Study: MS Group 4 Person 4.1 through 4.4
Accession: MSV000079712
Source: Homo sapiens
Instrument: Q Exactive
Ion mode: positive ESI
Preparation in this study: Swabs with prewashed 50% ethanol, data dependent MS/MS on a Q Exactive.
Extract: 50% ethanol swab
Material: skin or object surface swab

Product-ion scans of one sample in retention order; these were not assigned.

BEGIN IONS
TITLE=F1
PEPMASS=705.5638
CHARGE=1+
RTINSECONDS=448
85.102 1
87.045 1
89.061 3
91.961 1
112.089 1
113.853 1
133.087 1
205.110 1
383.150 1
439.210 2
439.446 1
440.836 1
495.276 6
551.338 4
557.136 1
607.397 3
663.469 4
705.563 100
END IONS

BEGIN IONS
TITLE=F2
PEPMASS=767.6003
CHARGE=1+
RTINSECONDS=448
483.329 1
484.341 1
511.361 1
767.600 100
END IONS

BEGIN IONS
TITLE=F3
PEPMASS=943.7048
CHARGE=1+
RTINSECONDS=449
158.966 1
659.430 4
660.449 2
943.704 100
END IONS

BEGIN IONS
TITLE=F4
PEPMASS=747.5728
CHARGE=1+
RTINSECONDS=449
85.077 5
87.093 1
92.117 1
213.776 1
216.837 1
400.324 1
747.573 100
END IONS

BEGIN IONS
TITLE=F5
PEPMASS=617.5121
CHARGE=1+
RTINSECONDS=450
89.061 4
255.232 40
256.238 4
269.252 3
283.263 44
284.270 3
617.511 100
END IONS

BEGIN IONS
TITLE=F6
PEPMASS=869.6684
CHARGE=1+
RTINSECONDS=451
585.396 3
586.399 1
869.667 100
END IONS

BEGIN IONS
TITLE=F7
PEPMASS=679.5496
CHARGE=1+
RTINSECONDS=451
81.071 2
83.087 1
85.077 4
87.093 5
92.006 1
112.876 1
117.092 2
223.764 1
376.210 1
439.207 2
495.277 8
551.338 2
598.495 1
607.408 5
663.464 2
679.548 100
END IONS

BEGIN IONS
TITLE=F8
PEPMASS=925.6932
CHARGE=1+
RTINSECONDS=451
87.045 1
91.058 2
625.798 1
641.431 2
869.665 2
925.692 100
END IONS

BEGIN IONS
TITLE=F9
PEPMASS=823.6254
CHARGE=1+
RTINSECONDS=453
539.362 1
567.395 1
663.422 1
767.617 1
823.626 100
END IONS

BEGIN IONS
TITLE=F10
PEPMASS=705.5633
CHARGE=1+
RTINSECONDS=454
110.072 1
111.988 1
112.088 4
117.092 1
206.878 1
495.275 6
551.335 2
607.397 2
663.459 2
705.564 100
END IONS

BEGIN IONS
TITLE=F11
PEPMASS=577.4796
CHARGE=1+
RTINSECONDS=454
85.077 4
90.978 6
109.101 4
151.109 3
327.232 16
328.235 4
373.240 13
577.479 100
END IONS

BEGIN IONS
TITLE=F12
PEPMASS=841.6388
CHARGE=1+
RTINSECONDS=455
75.045 2
133.004 1
163.150 1
175.075 1
301.131 5
303.146 4
313.280 1
377.955 1
532.754 1
553.976 1
557.365 16
558.379 5
585.398 18
586.401 7
841.636 100
END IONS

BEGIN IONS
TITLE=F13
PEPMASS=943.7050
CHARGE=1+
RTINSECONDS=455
226.953 1
375.168 1
659.431 6
660.446 2
943.704 100
END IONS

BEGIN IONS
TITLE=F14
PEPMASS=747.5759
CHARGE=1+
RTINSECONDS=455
85.077 1
87.093 1
112.049 1
178.858 1
309.280 1
313.280 1
679.560 3
725.843 1
747.573 100
END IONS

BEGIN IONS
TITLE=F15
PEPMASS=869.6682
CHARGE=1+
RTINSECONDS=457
585.396 3
586.400 1
869.667 100
END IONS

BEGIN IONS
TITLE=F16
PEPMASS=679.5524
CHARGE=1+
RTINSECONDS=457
81.071 1
83.087 1
85.077 1
117.092 2
123.118 1
135.118 1
217.267 1
341.309 1
419.868 1
438.292 1
495.274 4
551.336 2
569.380 1
607.400 1
623.532 1
663.472 1
679.548 100
END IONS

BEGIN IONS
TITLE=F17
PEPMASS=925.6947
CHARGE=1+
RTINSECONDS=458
91.058 2
143.179 1
167.039 1
457.340 1
641.435 6
718.446 1
869.676 2
887.701 1
925.693 100
END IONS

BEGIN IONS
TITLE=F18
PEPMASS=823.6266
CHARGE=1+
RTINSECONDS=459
539.364 1
823.626 100
END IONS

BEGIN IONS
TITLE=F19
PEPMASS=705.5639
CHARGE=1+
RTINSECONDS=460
85.078 1
85.102 1
112.088 1
133.087 2
134.951 1
375.421 1
434.367 1
439.211 5
493.122 1
495.275 7
496.273 1
551.334 2
607.397 2
664.468 2
705.563 100
END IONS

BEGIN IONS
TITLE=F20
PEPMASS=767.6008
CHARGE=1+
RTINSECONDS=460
75.045 1
229.005 1
483.329 4
484.340 1
511.360 4
512.371 1
767.600 100
END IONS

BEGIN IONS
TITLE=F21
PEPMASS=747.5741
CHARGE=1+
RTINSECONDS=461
85.077 1
87.093 1
120.938 1
148.011 1
205.126 1
235.891 1
307.329 1
332.194 1
402.406 1
680.560 1
711.962 1
725.839 1
747.574 100
END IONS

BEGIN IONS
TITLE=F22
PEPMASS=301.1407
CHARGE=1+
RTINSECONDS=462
81.072 24
87.093 28
90.977 23
107.968 30
109.077 30
110.073 100
111.093 27
112.088 44
124.089 30
136.088 34
137.084 23
150.104 27
163.100 34
177.115 38
195.801 26
215.105 28
240.234 48
242.118 26
243.139 24
261.189 91
END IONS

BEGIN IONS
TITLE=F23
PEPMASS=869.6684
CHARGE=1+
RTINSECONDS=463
585.395 2
586.401 1
869.667 100
END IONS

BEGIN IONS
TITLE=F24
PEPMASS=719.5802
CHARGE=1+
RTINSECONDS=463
87.045 1
90.978 3
117.093 4
140.054 1
157.124 1
158.965 1
216.882 1
226.955 3
255.235 3
269.249 2
283.266 3
472.557 1
719.579 100
END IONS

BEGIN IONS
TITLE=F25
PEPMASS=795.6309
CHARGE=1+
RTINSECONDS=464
511.360 2
795.630 100
END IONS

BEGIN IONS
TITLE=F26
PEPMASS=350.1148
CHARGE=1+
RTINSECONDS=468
159.969 5
227.035 7
228.019 4
229.018 5
268.062 100
269.065 13
270.060 31
309.088 38
310.097 6
311.086 13
END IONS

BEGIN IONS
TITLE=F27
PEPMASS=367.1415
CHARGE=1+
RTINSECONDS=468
80.949 6
82.946 4
90.977 36
138.993 5
189.007 5
220.937 10
227.038 12
228.892 6
246.064 4
250.827 6
252.822 5
268.061 100
269.068 14
270.059 27
291.832 5
292.843 4
294.818 5
300.828 5
302.824 19
304.822 4
309.088 65
310.096 13
311.086 27
316.821 6
317.879 15
320.838 18
322.878 9
338.803 37
340.802 44
356.819 6
358.820 14
END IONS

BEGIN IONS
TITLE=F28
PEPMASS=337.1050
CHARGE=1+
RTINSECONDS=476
77.043 3
84.961 6
97.100 4
118.943 7
124.088 4
136.954 3
149.071 43
164.950 19
180.126 4
195.773 3
213.116 15
221.909 4
228.879 5
238.919 4
246.888 11
248.888 6
251.849 5
254.142 4
264.881 4
272.873 32
274.869 21
290.882 35
292.880 23
295.170 3
296.151 54
298.826 4
308.807 25
313.852 6
314.823 22
314.857 12
315.887 28
318.797 8
320.797 4
326.823 15
330.817 4
337.104 100
END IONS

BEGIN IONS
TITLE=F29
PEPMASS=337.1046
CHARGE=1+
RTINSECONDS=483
97.875 4
98.078 4
272.871 4
274.868 7
296.155 7
308.811 6
314.783 5
314.821 6
314.857 4
315.886 30
337.104 100
END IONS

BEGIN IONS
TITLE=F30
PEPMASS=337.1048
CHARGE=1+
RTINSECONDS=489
118.849 4
253.885 5
315.859 6
315.886 32
337.105 100
END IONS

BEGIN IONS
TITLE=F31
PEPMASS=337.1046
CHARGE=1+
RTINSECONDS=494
78.100 5
83.030 4
90.978 4
315.890 24
337.105 100
END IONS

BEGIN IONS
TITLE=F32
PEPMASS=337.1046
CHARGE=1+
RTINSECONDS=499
186.044 5
244.888 5
255.736 4
315.856 5
315.890 27
337.104 100
END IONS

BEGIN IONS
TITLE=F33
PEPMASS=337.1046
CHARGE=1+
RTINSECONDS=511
129.998 4
164.836 4
215.106 5
315.890 11
337.105 100
END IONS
